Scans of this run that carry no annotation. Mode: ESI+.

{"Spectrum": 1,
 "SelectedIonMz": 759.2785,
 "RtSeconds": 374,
 "MZ": [86.099,125.001,184.074,185.076,496.341,756.166],
 "rel": [3,6,100,2,1,3]}

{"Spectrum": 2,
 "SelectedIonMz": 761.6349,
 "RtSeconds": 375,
 "MZ": [125.001,184.074,185.076,186.078,187.081,759.162],
 "rel": [3,100,41,31,4,6]}

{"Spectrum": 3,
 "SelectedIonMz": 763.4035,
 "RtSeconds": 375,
 "MZ": [86.097,125.000,125.010,127.004,184.074,185.077,186.079,187.023,187.080,188.084,623.497,623.539,759.594,761.214,761.570,761.621],
 "rel": [3,6,2,4,100,42,43,3,14,11,17,5,5,3,8,4]}

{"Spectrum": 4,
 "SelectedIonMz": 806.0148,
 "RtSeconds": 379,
 "MZ": [125.004,146.982,184.074,579.532,600.506,622.482,623.504,746.464,747.499,747.549,747.581,784.592,785.594,786.590,787.610],
 "rel": [3,1,100,30,6,9,21,18,9,5,13,76,44,14,2]}

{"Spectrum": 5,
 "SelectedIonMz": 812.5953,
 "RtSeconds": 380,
 "MZ": [184.073,185.076,186.078,187.079,341.304,627.533,629.492,753.480,809.593,812.597],
 "rel": [16,5,3,1,3,24,1,3,2,100]}

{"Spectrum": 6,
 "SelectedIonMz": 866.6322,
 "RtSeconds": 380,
 "MZ": [184.074,451.790,502.332,504.346,584.311,605.549,606.553,806.557,808.586,866.644],
 "rel": [18,1,2,2,2,5,23,2,100,5]}

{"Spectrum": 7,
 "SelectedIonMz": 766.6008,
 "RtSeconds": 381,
 "MZ": [125.001,184.073,359.258,580.535,581.535,583.569,623.517,625.518,764.123,764.186],
 "rel": [3,100,3,3,3,4,4,87,8,3]}

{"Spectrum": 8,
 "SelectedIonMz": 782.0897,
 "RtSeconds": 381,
 "MZ": [86.098,184.072,184.098,185.076,598.474,598.522,625.511],
 "rel": [4,100,2,7,12,5,5]}

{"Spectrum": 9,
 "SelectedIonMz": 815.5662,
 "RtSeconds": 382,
 "MZ": [184.076,184.091,185.076,476.844,478.338,502.328,504.347,526.330,629.537,630.521,630.549,674.427,674.455,815.575],
 "rel": [12,4,5,3,5,5,7,9,5,2,9,6,8,100]}

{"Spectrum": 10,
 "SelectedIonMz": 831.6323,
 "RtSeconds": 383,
 "MZ": [146.982,184.074,185.079,626.506,647.500,648.504,771.487,772.499,773.600,820.585,831.642],
 "rel": [6,47,3,11,17,99,6,100,7,4,7]}

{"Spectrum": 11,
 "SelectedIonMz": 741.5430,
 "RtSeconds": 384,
 "MZ": [313.274,314.277,331.280,598.604,599.504,600.506,601.363],
 "rel": [6,3,2,3,18,100,1]}

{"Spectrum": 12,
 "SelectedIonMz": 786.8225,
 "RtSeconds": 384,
 "MZ": [86.098,125.000,184.073,185.076,186.077,497.341,603.526,784.096],
 "rel": [3,7,100,50,24,1,1,13]}

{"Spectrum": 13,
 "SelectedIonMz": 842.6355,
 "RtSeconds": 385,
 "MZ": [184.072,659.502,783.502,784.504,784.586,785.483,834.595,842.625],
 "rel": [23,3,2,1,100,1,2,26]}

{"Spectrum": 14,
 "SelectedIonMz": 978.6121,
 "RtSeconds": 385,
 "MZ": [184.073,784.585,978.613],
 "rel": [14,100,17]}

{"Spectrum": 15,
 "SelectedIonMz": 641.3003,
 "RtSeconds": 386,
 "MZ": [267.282,624.291,641.305],
 "rel": [4,12,100]}

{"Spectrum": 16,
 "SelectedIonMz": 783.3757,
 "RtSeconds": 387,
 "MZ": [86.101,125.001,184.073,185.074,503.342,647.943,781.062],
 "rel": [2,5,100,10,2,2,2]}

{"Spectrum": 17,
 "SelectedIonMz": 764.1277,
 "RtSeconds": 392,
 "MZ": [184.074,579.530,579.558,705.495,705.529],
 "rel": [27,100,7,11,4]}

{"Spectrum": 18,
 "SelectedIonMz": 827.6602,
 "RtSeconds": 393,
 "MZ": [86.097,124.999,184.073,185.077,186.077,447.334,463.325,573.448,768.590,769.591,769.662,809.653,827.661],
 "rel": [1,1,41,3,1,1,3,2,8,70,1,2,100]}

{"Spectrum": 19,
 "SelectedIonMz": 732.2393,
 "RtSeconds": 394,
 "MZ": [86.098,125.001,165.091,166.065,184.074,185.077,713.599,729.284,730.308],
 "rel": [2,5,1,1,100,3,3,1,2]}

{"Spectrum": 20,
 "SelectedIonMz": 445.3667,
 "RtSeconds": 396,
 "MZ": [137.061,139.075,151.075,203.108,289.288,305.214,307.302,417.374,445.366],
 "rel": [3,35,15,17,20,21,10,24,100]}

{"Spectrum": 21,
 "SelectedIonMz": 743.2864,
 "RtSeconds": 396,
 "MZ": [125.001,184.074,185.079,186.025,502.325,503.328,601.515,602.512,602.540,740.221],
 "rel": [8,100,2,1,4,2,7,6,23,4]}

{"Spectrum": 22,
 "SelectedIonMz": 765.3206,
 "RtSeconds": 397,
 "MZ": [86.096,125.000,166.061,184.074,184.857,184.918,184.972,185.075,186.078,188.082,478.324,496.336,504.344,522.360,577.501,577.522,579.526,579.560,580.539,580.563,760.583,760.616],
 "rel": [2,25,10,100,10,2,2,10,7,2,12,19,11,1,4,6,10,1,12,1,90,5]}

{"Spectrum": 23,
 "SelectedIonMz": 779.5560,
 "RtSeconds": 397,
 "MZ": [184.072,419.258,478.257,478.323,478.346,504.347,544.307,596.537,596.560,638.507,651.437,720.529,720.554,779.561],
 "rel": [3,1,3,13,3,21,2,6,3,7,9,15,10,100]}

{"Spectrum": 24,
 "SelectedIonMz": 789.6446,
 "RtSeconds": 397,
 "MZ": [121.124,184.074,185.076,437.311,465.353,603.535,604.547,771.644,789.643],
 "rel": [2,39,2,9,3,4,6,5,100]}

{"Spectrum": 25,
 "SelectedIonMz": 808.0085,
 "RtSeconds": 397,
 "MZ": [125.000,184.074,185.075],
 "rel": [10,100,19]}

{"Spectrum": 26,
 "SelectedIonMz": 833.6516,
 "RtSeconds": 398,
 "MZ": [98.983,125.002,184.074,650.491,650.530,760.573,774.504,774.546,815.632,833.646],
 "rel": [1,1,33,2,2,3,5,2,1,100]}

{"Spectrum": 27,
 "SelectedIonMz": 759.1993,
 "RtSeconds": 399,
 "MZ": [86.098,125.001,184.073,185.076,740.618],
 "rel": [2,5,100,13,3]}

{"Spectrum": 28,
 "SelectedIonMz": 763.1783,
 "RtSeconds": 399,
 "MZ": [86.098,125.000,184.073,185.076,186.077,760.175],
 "rel": [3,5,100,30,12,2]}

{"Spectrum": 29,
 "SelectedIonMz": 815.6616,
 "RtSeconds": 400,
 "MZ": [184.073,186.082,342.311,451.336,629.535,630.550,632.510,756.500,757.617,815.659],
 "rel": [52,4,1,3,8,19,4,6,4,100]}

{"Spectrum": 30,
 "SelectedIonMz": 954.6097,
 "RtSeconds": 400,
 "MZ": [184.073,760.584,954.611],
 "rel": [13,100,12]}

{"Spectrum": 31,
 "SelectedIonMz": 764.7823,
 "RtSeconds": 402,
 "MZ": [184.073,185.075,186.077,187.080,253.253,327.287,340.285,579.535],
 "rel": [35,21,18,5,1,2,2,100]}

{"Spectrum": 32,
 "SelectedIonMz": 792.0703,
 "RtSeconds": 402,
 "MZ": [124.999,133.102,184.074,186.075,385.264,385.280,390.274,504.344,551.363,606.556,762.059],
 "rel": [2,4,100,18,8,13,16,6,4,16,18]}

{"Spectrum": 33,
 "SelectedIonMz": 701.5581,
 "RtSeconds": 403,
 "MZ": [81.072,121.103,137.134,266.284,267.284,279.267,280.274,336.222,337.274,337.740,338.278,364.262,365.264,439.302,460.280,460.292,461.287,542.507,559.503,559.520,560.513,683.522],
 "rel": [2,3,2,6,4,2,5,2,100,2,100,47,40,3,5,2,4,3,3,3,39,6]}

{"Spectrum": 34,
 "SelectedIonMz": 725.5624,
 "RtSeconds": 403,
 "MZ": [121.103,203.180,204.183,266.284,267.288,269.228,270.229,279.268,280.274,331.283,361.137,361.273,362.277,364.261,365.265,438.298,439.302,484.280,485.290,583.506,584.510,707.514],
 "rel": [3,4,3,9,3,3,3,6,3,2,4,79,100,48,40,3,5,4,7,4,49,5]}

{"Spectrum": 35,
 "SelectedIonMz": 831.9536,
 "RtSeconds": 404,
 "MZ": [86.098,124.999,184.074,184.095,185.077,186.078,187.091,772.581,773.612,810.569,810.602,811.600,811.651,828.953,829.026,831.947],
 "rel": [2,3,100,3,18,5,3,4,2,3,17,8,4,5,7,10]}

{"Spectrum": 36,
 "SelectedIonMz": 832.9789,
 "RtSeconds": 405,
 "MZ": [86.098,124.997,146.978,184.073,341.304,526.330,627.537,649.515,670.623,773.509,773.568,787.595,829.978],
 "rel": [4,4,4,30,4,3,5,100,4,88,4,3,4]}

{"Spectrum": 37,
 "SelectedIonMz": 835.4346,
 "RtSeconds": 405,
 "MZ": [125.001,184.074,185.077,832.947,832.993],
 "rel": [4,100,12,4,2]}

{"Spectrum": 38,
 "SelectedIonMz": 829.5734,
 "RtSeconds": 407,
 "MZ": [184.073,184.096,185.075,506.359,526.322],
 "rel": [100,6,25,48,39]}

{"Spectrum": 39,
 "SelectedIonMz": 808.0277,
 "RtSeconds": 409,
 "MZ": [86.098,125.001,184.074,185.075,185.084,749.511,786.600,787.598],
 "rel": [5,3,100,4,6,4,40,60]}

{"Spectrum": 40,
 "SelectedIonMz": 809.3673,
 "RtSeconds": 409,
 "MZ": [86.098,125.002,184.073,604.539,625.517,626.510,750.514,786.601,787.627,788.616,789.606,791.624,791.651,807.066],
 "rel": [2,3,100,1,3,8,9,7,3,3,3,3,2,2]}

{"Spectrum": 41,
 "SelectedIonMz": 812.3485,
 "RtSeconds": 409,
 "MZ": [86.098,125.001,184.073,185.076,186.077,809.042,810.007,810.615],
 "rel": [3,5,100,19,2,3,2,2]}

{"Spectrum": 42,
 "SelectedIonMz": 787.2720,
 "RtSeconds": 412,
 "MZ": [86.099,125.001,184.075,524.370,784.105],
 "rel": [3,6,100,1,3]}

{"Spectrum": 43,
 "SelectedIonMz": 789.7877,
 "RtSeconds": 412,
 "MZ": [125.001,184.075,185.077,186.079,187.081,787.107],
 "rel": [3,100,43,32,5,9]}

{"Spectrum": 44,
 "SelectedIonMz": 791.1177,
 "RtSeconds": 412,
 "MZ": [86.099,125.002,184.074,185.077,186.078,187.081,188.079,605.558,788.129,789.612],
 "rel": [3,9,100,44,46,7,2,16,5,34]}

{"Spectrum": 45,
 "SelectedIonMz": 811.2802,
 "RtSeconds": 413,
 "MZ": [86.098,125.001,184.074,185.077,808.025,809.020],
 "rel": [3,6,100,5,3,2]}

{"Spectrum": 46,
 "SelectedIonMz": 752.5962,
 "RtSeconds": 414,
 "MZ": [337.275,359.258,360.262,361.266,362.277,363.283,364.261,365.265,387.289,388.293,389.297,390.277,391.282,392.293,393.296,394.300,416.290,483.272,609.518,610.525,611.538,734.535],
 "rel": [3,15,26,18,5,4,2,2,2,4,3,2,4,11,14,8,2,2,2,2,100,4]}

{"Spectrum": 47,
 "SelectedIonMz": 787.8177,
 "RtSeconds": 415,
 "MZ": [86.099,125.001,166.063,184.074,184.855,185.076,524.371,525.373,604.537,785.106],
 "rel": [3,8,1,100,2,36,2,2,1,15]}

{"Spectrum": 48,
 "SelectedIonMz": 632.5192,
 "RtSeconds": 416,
 "MZ": [147.115,149.132,173.148,243.211,259.205,261.220,335.256,335.270,337.276,597.482,615.493,615.516,632.526],
 "rel": [4,6,9,13,3,5,49,23,76,72,90,31,100]}

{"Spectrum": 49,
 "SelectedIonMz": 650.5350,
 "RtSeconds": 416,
 "MZ": [121.106,339.287,615.491,615.514,615.538,633.518],
 "rel": [2,82,100,22,42,40]}

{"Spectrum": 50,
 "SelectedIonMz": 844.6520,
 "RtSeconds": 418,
 "MZ": [184.073,784.106,785.540,786.599],
 "rel": [22,1,1,100]}

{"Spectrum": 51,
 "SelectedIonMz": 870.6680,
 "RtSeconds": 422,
 "MZ": [184.073,812.615],
 "rel": [16,100]}

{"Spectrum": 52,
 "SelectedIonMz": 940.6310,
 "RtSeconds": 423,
 "MZ": [184.073,746.605,812.625,843.599,858.597,940.632],
 "rel": [14,100,1,1,2,23]}

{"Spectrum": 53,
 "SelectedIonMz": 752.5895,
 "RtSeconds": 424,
 "MZ": [135.116,184.075,266.286,279.271,315.268,363.290,364.261,388.092,389.305,390.275,392.287,486.306,512.315,593.517,611.540,734.547,750.160,750.192],
 "rel": [1,8,2,3,2,25,35,1,100,13,2,1,5,2,39,4,1,1]}

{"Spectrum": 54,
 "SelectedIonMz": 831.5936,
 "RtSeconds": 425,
 "MZ": [86.094,124.999,184.074,185.079,185.102,186.077,198.088,374.766,506.346,528.338,648.559,690.555,760.618,772.548,773.628,773.661,828.912,831.597],
 "rel": [1,1,32,3,1,3,1,2,3,2,2,1,1,8,14,2,1,100]}

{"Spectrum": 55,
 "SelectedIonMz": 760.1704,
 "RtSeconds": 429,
 "MZ": [86.099,125.001,184.074,185.079,741.625,757.227],
 "rel": [2,5,100,2,3,3]}

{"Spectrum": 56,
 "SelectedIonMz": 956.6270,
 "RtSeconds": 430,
 "MZ": [184.074,760.159,760.214,762.600,956.631],
 "rel": [13,1,1,100,16]}

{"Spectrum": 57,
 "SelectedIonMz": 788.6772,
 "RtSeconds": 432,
 "MZ": [86.099,125.001,166.063,184.074,184.774,184.856,184.969,185.074,185.173,186.078,504.344,506.360,524.371,605.548,786.116],
 "rel": [3,8,2,100,2,7,3,4,1,1,2,2,5,2,18]}

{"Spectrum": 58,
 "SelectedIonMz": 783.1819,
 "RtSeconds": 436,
 "MZ": [119.085,129.072,133.104,137.131,145.105,161.096,171.118,184.079,199.150,203.175,203.189,269.225,294.316,294.331,307.306,312.328,361.273,392.290,448.308,466.322,584.613],
 "rel": [3,6,5,5,3,3,5,26,9,6,2,15,30,8,24,7,100,97,9,3,3]}

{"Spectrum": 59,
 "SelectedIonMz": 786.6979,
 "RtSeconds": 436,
 "MZ": [86.099,125.001,184.074,185.077,768.643,784.155],
 "rel": [2,5,100,23,7,6]}

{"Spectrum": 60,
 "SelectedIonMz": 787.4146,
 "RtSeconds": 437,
 "MZ": [86.100,125.001,184.074,185.077,186.076,768.639,784.153,784.190,785.135,785.602,785.667],
 "rel": [2,6,100,23,2,6,2,2,1,2,1]}

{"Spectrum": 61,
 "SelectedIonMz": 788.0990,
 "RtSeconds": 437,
 "MZ": [86.099,125.001,184.074,185.077,186.078,769.646,785.134,785.201],
 "rel": [1,5,100,26,8,3,1,1]}

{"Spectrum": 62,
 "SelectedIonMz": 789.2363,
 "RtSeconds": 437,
 "MZ": [86.098,125.001,184.074,185.077,524.368,786.081,786.124,787.100],
 "rel": [2,6,100,4,2,1,3,1]}

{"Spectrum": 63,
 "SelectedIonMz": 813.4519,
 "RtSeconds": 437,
 "MZ": [86.099,125.001,184.074,185.076,186.078,794.665,795.664,810.103,811.094],
 "rel": [2,4,100,25,5,2,4,1,2]}

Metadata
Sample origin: Homo sapiens
Material: plasma
Method: QTOF positive mode
Title: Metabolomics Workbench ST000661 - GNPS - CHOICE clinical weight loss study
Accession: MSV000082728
